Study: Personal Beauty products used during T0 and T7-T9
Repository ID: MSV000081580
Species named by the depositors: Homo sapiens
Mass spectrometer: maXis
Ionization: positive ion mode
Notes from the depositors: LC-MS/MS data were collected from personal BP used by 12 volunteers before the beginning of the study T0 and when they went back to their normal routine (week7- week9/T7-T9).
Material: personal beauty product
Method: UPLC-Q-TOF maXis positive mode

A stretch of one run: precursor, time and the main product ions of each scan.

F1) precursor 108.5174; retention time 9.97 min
m/e, Abund
87.0046, 9
88.0192, 9
89.0065, 17
89.9610, 8
90.9464, 8
95.0089, 9
95.0322, 9
98.0140, 100
100.0144, 8
107.0166, 8

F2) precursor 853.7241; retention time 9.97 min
m/e, Abund
160.1337, 100
283.2701, 98
321.2787, 64
398.4152, 65
605.3305, 41
611.9908, 39
631.5210, 56
720.5994, 46
808.0035, 57
853.7206, 75

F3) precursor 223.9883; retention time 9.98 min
m/e, Abund
116.9739, 39
143.9586, 42
156.9818, 21
159.9687, 51
161.9713, 60
163.9729, 18
179.9782, 74
182.9669, 20
184.9845, 29
200.9715, 100

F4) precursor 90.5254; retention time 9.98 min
m/e, Abund
79.0173, 82
79.0395, 12
79.0979, 6
79.8973, 5
80.9939, 9
84.9375, 10
88.0231, 100
89.0067, 12

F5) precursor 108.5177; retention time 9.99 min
m/e, Abund
77.9966, 14
86.0093, 14
87.0035, 56
89.0029, 11
90.9495, 28
96.0102, 34
97.0083, 12
98.0138, 100
98.0341, 13
100.0123, 13

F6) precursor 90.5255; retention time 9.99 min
m/e, Abund
79.0171, 50
87.0028, 17
87.9352, 9
88.0233, 100
88.0527, 7
88.9991, 11
89.0235, 9

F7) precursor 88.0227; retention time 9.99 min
m/e, Abund
74.9363, 77
84.9099, 91
88.0228, 100

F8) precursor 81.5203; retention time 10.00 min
m/e, Abund
79.0156, 100
